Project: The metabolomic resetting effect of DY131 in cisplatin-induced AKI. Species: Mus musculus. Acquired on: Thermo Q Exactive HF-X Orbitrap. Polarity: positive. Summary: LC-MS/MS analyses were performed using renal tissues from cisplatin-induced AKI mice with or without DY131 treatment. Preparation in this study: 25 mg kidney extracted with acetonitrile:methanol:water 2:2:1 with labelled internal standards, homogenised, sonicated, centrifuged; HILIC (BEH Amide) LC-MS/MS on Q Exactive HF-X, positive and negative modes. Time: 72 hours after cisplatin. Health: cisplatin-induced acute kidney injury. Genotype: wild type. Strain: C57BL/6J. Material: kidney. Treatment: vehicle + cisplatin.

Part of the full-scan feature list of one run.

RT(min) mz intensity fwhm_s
11.23 612.2 6.8e3 16
11.25 113.1 1.5e5 18
11.25 192.1 9.6e3 29
11.26 137.0 2.7e5 22
11.26 95.1 4.9e4 5
11.26 270.1 2.2e4 11
11.26 224.2 2.0e4 9
11.26 200.1 1.4e4 9
11.26 265.1 7.9e3 5
11.26 282.2 7.2e3 8
11.28 124.1 7.1e4 31
11.28 197.1 1.2e4 18
11.28 296.2 6.6e3 9
11.28 221.1 5.2e3 6
11.30 169.1 2.1e5 4
11.30 74.1 5.5e4 22
11.30 80.0 3.7e4 122
11.30 179.1 2.2e4 12
11.30 91.1 1.7e4 75
11.30 496.3 1.4e4 40
11.31 194.2 1.3e5 26
11.31 226.2 1.2e5 11
11.31 758.6 2.3e4 42
11.31 786.6 1.4e4 10
11.31 365.1 1.2e4 15
11.31 248.1 9.0e3 16
11.31 506.2 6.4e3 19
11.31 251.2 5.4e3 7
11.33 113.1 1.5e5 5
11.33 238.2 2.2e4 52
11.33 189.1 7.3e3 6
11.33 686.2 5.3e3 8
11.34 200.1 2.0e4 15
11.34 806.6 2.0e4 34
11.34 225.2 1.7e4 22
11.34 782.6 1.7e4 27
11.34 760.6 1.3e4 42
11.34 297.1 1.2e4 36
11.34 216.1 7.4e3 23
11.36 137.0 2.7e5 10
